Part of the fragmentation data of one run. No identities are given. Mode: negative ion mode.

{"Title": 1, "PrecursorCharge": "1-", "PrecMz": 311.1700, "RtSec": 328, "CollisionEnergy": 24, "peaks": [[183.011, 19], [309.175, 7], [311.170, 999]]}

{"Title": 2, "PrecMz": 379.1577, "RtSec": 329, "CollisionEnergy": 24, "peaks": [[137.042, 163], [202.987, 171], [303.856, 164], [311.171, 999], [312.173, 427], [323.927, 153], [372.151, 189]]}

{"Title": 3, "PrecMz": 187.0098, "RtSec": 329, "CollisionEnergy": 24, "peaks": [[59.012, 383], [78.931, 123], [141.128, 219], [159.015, 999], [185.118, 453], [185.154, 775], [187.011, 193]]}

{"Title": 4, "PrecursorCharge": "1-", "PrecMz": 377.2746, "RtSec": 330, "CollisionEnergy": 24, "peaks": [[52.695, 576], [59.617, 601], [62.743, 585], [69.756, 660], [70.837, 615], [72.201, 651], [86.433, 705], [244.205, 999], [342.878, 749]]}

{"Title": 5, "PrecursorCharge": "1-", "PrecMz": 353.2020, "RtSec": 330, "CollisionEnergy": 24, "peaks": [[56.032, 98], [92.075, 141], [117.929, 118], [121.075, 128], [231.765, 136], [252.931, 133], [342.709, 153], [353.201, 999]]}

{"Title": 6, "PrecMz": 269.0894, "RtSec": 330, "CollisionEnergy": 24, "peaks": [[59.013, 999], [121.979, 161], [267.234, 209]]}

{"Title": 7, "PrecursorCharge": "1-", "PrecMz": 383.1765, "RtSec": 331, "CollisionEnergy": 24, "peaks": [[59.013, 999], [107.028, 195], [137.998, 210], [323.155, 447]]}

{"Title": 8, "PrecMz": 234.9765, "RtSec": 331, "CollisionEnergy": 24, "peaks": [[59.013, 999], [60.016, 24], [148.939, 21], [190.986, 23], [191.983, 80], [207.952, 51], [234.976, 22]]}

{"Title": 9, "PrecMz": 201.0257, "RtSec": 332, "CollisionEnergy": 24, "peaks": [[59.013, 999], [99.925, 75], [116.927, 299], [157.035, 83], [159.893, 75], [199.134, 117], [199.171, 541], [201.026, 282]]}

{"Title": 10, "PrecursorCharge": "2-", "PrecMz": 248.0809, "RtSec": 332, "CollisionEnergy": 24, "peaks": [[55.622, 122], [72.962, 128], [74.654, 157], [79.800, 123], [92.075, 144], [110.991, 151], [141.016, 156], [146.593, 137], [183.233, 126], [220.565, 132], [248.080, 999], [259.946, 141], [273.982, 171], [293.287, 151], [428.842, 146], [431.296, 190], [440.443, 147], [441.430, 208]]}

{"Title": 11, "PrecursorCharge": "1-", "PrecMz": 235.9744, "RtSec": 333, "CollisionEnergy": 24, "peaks": [[59.013, 999], [191.984, 58], [207.952, 25], [208.951, 21], [235.975, 26]]}

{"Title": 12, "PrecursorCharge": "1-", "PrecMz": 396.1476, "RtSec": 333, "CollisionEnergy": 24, "peaks": [[61.987, 124], [92.074, 48], [92.893, 58], [104.931, 49], [175.073, 56], [212.057, 57], [215.050, 62], [309.261, 62], [311.170, 999], [312.172, 283], [396.142, 100]]}

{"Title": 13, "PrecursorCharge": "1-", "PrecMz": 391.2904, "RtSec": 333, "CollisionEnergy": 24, "peaks": [[59.013, 999], [59.678, 34], [92.074, 66], [104.471, 40], [237.451, 44], [244.426, 51]]}

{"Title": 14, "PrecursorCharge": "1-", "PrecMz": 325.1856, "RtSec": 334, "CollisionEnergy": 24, "peaks": [[51.023, 42], [59.962, 51], [66.936, 54], [77.897, 60], [110.002, 63], [161.808, 61], [163.116, 62], [225.853, 73], [278.972, 65], [325.186, 999]]}

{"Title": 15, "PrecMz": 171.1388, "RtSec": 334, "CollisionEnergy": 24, "peaks": [[59.012, 86], [83.024, 88], [89.023, 123], [127.075, 138], [127.112, 223], [134.864, 129], [169.086, 92], [171.138, 999]]}

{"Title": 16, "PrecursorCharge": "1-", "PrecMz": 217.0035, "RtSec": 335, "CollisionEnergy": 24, "peaks": [[59.013, 999], [61.987, 53], [67.928, 43], [107.959, 39], [171.885, 58], [174.992, 584], [180.997, 43], [215.010, 92], [217.003, 532]]}

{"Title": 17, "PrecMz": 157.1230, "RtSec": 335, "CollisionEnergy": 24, "peaks": [[57.974, 38], [58.985, 34], [59.012, 139], [77.948, 32], [92.074, 53], [98.938, 61], [100.932, 282], [113.096, 77], [113.925, 205], [115.920, 999], [116.928, 73], [157.123, 988]]}

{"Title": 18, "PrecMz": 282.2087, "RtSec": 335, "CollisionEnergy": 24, "peaks": [[97.053, 422], [134.906, 386], [139.830, 370], [282.208, 999]]}

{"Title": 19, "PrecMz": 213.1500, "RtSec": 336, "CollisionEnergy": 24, "peaks": [[59.012, 180], [65.030, 139], [78.957, 163], [168.988, 299], [180.859, 378], [205.218, 169], [211.171, 327], [213.151, 999]]}

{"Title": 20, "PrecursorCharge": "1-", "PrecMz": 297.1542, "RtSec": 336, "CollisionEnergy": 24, "peaks": [[61.942, 23], [113.940, 24], [151.828, 26], [182.928, 23], [183.010, 26], [222.189, 30], [297.154, 999]]}

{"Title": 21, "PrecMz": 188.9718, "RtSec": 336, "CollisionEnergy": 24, "peaks": [[59.013, 259], [105.045, 116], [118.966, 149], [125.096, 120], [137.967, 113], [143.020, 107], [159.014, 458], [160.976, 999], [188.972, 269]]}

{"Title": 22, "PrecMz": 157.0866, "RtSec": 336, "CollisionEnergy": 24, "peaks": [[57.974, 47], [59.012, 126], [71.085, 33], [76.056, 37], [89.023, 48], [89.963, 36], [91.051, 33], [97.064, 48], [100.933, 284], [113.096, 119], [113.925, 214], [115.920, 999], [116.928, 68], [139.075, 39], [143.186, 36], [157.087, 297]]}

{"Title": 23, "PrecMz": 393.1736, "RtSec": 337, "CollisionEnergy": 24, "peaks": [[59.013, 940], [105.019, 73], [114.105, 74], [227.789, 72], [311.169, 999], [312.173, 157]]}

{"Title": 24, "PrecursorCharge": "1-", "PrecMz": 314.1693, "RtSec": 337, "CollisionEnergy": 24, "peaks": [[312.173, 999], [312.211, 24], [314.169, 93]]}

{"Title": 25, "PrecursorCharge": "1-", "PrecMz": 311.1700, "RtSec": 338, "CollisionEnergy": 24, "peaks": [[183.011, 15], [311.170, 999]]}

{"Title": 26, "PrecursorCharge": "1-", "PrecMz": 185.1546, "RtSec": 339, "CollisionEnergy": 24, "peaks": [[59.012, 119], [64.906, 80], [77.907, 87], [88.999, 85], [113.088, 87], [141.128, 135], [159.015, 140], [169.894, 93], [183.138, 176], [185.154, 999]]}

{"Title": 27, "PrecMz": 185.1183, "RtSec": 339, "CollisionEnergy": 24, "peaks": [[83.099, 191], [115.920, 271], [132.977, 184], [141.091, 285], [141.128, 202], [185.118, 999]]}

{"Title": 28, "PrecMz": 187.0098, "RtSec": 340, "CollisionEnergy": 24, "peaks": [[59.013, 207], [78.100, 124], [115.919, 151], [120.939, 130], [125.096, 141], [132.162, 132], [139.855, 138], [159.014, 999], [185.118, 283], [185.155, 805], [187.012, 206]]}

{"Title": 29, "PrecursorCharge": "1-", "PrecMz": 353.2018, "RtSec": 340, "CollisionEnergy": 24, "peaks": [[92.074, 34], [99.979, 32], [246.815, 29], [304.871, 35], [353.201, 999]]}

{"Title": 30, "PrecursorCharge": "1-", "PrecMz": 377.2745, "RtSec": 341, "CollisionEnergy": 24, "peaks": [[52.532, 806], [75.118, 739], [86.641, 975], [102.447, 791], [121.998, 999], [139.700, 841], [144.212, 929], [156.725, 841], [175.774, 863], [179.510, 917], [181.658, 927], [247.383, 871], [247.766, 843]]}

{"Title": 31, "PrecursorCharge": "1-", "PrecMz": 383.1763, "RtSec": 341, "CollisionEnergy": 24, "peaks": [[59.013, 999], [78.092, 137], [101.981, 138], [203.840, 147], [227.793, 159], [259.302, 144], [323.153, 303], [331.785, 153]]}

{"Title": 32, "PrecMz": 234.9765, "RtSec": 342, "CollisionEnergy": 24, "peaks": [[59.013, 999], [190.986, 23], [191.984, 50], [207.953, 45], [229.737, 22]]}

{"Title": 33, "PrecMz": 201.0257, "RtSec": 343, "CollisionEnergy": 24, "peaks": [[59.013, 999], [95.876, 58], [99.121, 75], [116.928, 396], [159.894, 98], [199.134, 155], [199.170, 707], [201.026, 180]]}

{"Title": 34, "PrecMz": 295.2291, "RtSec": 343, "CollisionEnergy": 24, "peaks": [[55.529, 87], [74.690, 97], [226.539, 108], [295.228, 999]]}

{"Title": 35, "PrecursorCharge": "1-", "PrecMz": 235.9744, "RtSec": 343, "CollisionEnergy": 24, "peaks": [[59.013, 999], [190.987, 21], [191.984, 56], [207.953, 35], [209.948, 22]]}

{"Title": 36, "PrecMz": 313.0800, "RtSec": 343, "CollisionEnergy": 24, "peaks": [[91.021, 117], [183.012, 27], [311.170, 999]]}

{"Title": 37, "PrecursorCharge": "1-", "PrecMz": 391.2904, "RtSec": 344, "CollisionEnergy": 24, "peaks": [[59.013, 999], [59.713, 37], [81.125, 34], [92.076, 43], [151.594, 39], [256.853, 47]]}

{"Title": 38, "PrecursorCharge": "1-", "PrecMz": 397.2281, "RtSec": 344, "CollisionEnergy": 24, "peaks": [[83.056, 53], [141.037, 72], [162.814, 56], [207.034, 61], [311.170, 178], [329.059, 66], [397.227, 999]]}

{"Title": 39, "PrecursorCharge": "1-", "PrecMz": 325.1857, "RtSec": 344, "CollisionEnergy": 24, "peaks": [[64.463, 14], [83.708, 14], [97.275, 17], [104.008, 15], [141.141, 15], [325.185, 999]]}

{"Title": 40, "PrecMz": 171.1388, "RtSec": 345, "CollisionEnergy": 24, "peaks": [[66.055, 67], [73.880, 71], [83.014, 66], [84.116, 67], [89.023, 137], [109.954, 72], [112.092, 73], [127.112, 231], [153.091, 89], [154.948, 87], [171.139, 999]]}

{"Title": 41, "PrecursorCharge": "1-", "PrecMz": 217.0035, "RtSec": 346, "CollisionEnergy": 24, "peaks": [[59.013, 999], [153.923, 45], [174.992, 578], [195.889, 48], [215.010, 85], [217.003, 394]]}

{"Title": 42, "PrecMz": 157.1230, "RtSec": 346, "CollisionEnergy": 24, "peaks": [[57.033, 41], [57.974, 68], [58.073, 37], [59.012, 135], [89.023, 45], [97.065, 45], [100.933, 251], [106.081, 31], [113.096, 88], [113.925, 216], [115.920, 830], [116.927, 47], [157.123, 999]]}

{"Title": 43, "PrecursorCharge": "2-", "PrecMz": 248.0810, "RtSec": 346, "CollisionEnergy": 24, "peaks": [[57.262, 141], [59.013, 180], [86.064, 164], [116.101, 175], [128.692, 164], [196.610, 187], [248.080, 999]]}

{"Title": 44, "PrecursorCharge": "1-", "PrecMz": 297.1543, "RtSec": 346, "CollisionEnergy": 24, "peaks": [[103.853, 22], [120.837, 25], [173.898, 27], [218.199, 26], [220.204, 23], [295.227, 37], [297.154, 999]]}

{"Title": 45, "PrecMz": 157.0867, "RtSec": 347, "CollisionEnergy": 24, "peaks": [[57.974, 50], [59.012, 199], [61.987, 36], [69.991, 35], [75.007, 38], [75.921, 41], [79.072, 35], [88.978, 44], [89.023, 43], [98.938, 81], [100.933, 278], [111.080, 41], [113.096, 137], [113.925, 244], [115.920, 999], [116.927, 60], [150.182, 42], [157.087, 255]]}

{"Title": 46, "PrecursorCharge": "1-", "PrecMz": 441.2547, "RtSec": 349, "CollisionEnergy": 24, "peaks": [[56.915, 75], [114.989, 80], [115.974, 88], [116.000, 96], [121.929, 104], [441.254, 999]]}

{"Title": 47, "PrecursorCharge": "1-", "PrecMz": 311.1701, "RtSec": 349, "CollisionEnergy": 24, "peaks": [[97.082, 6], [126.946, 5], [183.013, 11], [216.801, 6], [311.170, 999]]}

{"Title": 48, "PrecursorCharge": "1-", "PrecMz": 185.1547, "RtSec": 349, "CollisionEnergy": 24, "peaks": [[59.012, 172], [61.051, 82], [63.008, 77], [63.051, 84], [115.920, 170], [118.035, 90], [141.128, 143], [159.014, 108], [185.154, 999]]}

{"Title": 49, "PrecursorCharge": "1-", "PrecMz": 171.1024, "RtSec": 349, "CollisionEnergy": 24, "peaks": [[59.012, 136], [89.023, 139], [127.075, 114], [127.112, 219], [160.812, 71], [171.102, 999]]}

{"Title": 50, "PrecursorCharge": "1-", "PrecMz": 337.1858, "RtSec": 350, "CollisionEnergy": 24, "peaks": [[53.732, 178], [117.751, 209], [145.336, 245], [187.030, 221], [337.185, 999]]}

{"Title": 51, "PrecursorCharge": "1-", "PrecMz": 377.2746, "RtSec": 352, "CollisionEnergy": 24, "peaks": [[51.365, 753], [52.835, 747], [54.060, 799], [54.855, 686], [56.811, 643], [57.821, 743], [61.814, 729], [78.793, 754], [83.650, 849], [97.902, 999], [138.910, 890]]}

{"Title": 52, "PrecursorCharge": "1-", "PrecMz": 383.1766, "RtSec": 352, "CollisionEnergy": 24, "peaks": [[53.339, 111], [56.492, 102], [57.833, 109], [59.012, 999], [59.554, 108], [63.295, 121], [124.319, 121], [184.597, 143], [231.018, 149], [276.827, 138]]}

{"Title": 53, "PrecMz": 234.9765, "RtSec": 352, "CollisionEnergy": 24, "peaks": [[59.013, 999], [92.076, 22], [191.983, 75], [207.953, 50], [233.155, 53], [234.977, 22]]}

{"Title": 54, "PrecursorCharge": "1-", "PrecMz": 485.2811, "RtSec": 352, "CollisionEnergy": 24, "peaks": [[63.088, 60], [92.074, 97], [160.840, 66], [165.112, 84], [253.785, 72], [485.280, 999]]}

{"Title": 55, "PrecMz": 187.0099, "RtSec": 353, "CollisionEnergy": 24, "peaks": [[59.012, 289], [70.001, 110], [115.920, 209], [141.128, 163], [159.014, 958], [160.015, 289], [178.147, 141], [185.118, 494], [185.154, 999], [187.010, 236]]}

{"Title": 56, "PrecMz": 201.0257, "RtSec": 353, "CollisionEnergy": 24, "peaks": [[59.013, 874], [89.104, 67], [99.925, 85], [116.928, 283], [199.134, 162], [199.170, 999], [201.026, 193]]}

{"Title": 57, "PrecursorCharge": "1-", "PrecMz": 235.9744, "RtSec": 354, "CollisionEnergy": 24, "peaks": [[59.013, 999], [60.016, 23], [190.985, 33], [191.984, 60], [207.953, 34], [235.974, 36]]}

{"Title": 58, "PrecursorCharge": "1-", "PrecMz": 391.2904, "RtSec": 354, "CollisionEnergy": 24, "peaks": [[59.013, 999], [92.072, 44], [92.077, 40], [107.865, 34]]}

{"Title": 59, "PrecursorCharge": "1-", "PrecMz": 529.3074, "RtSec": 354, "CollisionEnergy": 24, "peaks": [[50.031, 119], [68.065, 143], [72.958, 125], [150.157, 154], [219.817, 148], [529.307, 999]]}

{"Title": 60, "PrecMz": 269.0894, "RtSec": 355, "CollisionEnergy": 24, "peaks": [[59.013, 999], [65.016, 119], [67.924, 124], [146.074, 151], [154.925, 138], [193.241, 160], [199.962, 145], [218.880, 169], [267.234, 305]]}

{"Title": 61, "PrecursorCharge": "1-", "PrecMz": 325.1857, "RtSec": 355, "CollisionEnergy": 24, "peaks": [[56.931, 7], [183.012, 13], [325.185, 999]]}

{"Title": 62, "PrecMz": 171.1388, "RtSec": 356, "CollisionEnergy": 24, "peaks": [[57.082, 74], [59.012, 97], [79.099, 73], [89.023, 100], [99.080, 94], [125.096, 82], [127.112, 286], [148.934, 71], [154.946, 93], [169.086, 110], [171.138, 999]]}

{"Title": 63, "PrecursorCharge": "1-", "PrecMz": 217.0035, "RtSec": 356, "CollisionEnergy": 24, "peaks": [[59.013, 999], [61.987, 50], [86.909, 42], [128.990, 41], [136.916, 44], [174.992, 518], [195.819, 50], [203.003, 42], [215.011, 56], [217.003, 417]]}

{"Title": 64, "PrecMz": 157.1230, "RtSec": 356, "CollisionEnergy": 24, "peaks": [[57.974, 46], [59.012, 150], [92.076, 59], [98.938, 73], [100.932, 231], [113.096, 86], [113.925, 180], [115.920, 953], [116.928, 74], [157.123, 999]]}

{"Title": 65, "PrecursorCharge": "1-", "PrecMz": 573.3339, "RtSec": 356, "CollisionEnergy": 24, "peaks": [[54.058, 214], [69.948, 199], [320.748, 303], [372.747, 266], [573.332, 999]]}

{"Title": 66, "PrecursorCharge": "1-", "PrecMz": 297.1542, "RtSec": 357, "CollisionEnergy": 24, "peaks": [[84.031, 19], [122.985, 21], [152.032, 20], [175.873, 23], [295.230, 27], [297.154, 999]]}

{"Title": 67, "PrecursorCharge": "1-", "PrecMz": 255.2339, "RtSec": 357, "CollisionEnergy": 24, "peaks": [[253.218, 17], [255.233, 999]]}

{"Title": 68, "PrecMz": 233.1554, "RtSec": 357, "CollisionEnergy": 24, "peaks": [[59.012, 113], [71.940, 42], [92.074, 77], [127.000, 65], [199.086, 49], [233.155, 999]]}

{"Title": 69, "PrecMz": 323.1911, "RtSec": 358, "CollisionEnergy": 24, "peaks": [[60.893, 99], [64.957, 112], [108.059, 117], [191.059, 108], [323.191, 999]]}

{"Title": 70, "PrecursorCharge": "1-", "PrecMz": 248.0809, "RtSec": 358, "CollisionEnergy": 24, "peaks": [[54.972, 108], [59.012, 122], [91.094, 111], [97.917, 148], [248.080, 999]]}

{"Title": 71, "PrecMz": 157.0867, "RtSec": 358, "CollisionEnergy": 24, "peaks": [[57.974, 80], [59.013, 242], [89.023, 53], [98.938, 85], [100.933, 334], [113.096, 88], [113.925, 323], [114.933, 48], [115.920, 999], [116.927, 123], [116.935, 43], [157.086, 380]]}

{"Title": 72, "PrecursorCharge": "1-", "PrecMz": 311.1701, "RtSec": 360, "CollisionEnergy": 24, "peaks": [[53.017, 6], [55.081, 6], [159.997, 7], [183.013, 21], [311.170, 999]]}

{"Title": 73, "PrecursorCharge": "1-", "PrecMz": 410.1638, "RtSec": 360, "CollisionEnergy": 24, "peaks": [[59.945, 115], [70.032, 129], [140.137, 159], [146.965, 167], [204.965, 162], [212.806, 153], [243.793, 163], [325.186, 999], [326.190, 200], [394.797, 147]]}

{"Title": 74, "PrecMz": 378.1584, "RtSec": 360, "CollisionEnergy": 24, "peaks": [[53.936, 101], [55.043, 102], [278.710, 112], [293.180, 999], [294.183, 169], [311.171, 163], [343.749, 134]]}

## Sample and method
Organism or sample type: Homo sapiens
Acquired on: Thermo Q Exactive Orbitrap
Strain: THP1
Genotype: IFITM3 overexpression
Material: cultured cells
This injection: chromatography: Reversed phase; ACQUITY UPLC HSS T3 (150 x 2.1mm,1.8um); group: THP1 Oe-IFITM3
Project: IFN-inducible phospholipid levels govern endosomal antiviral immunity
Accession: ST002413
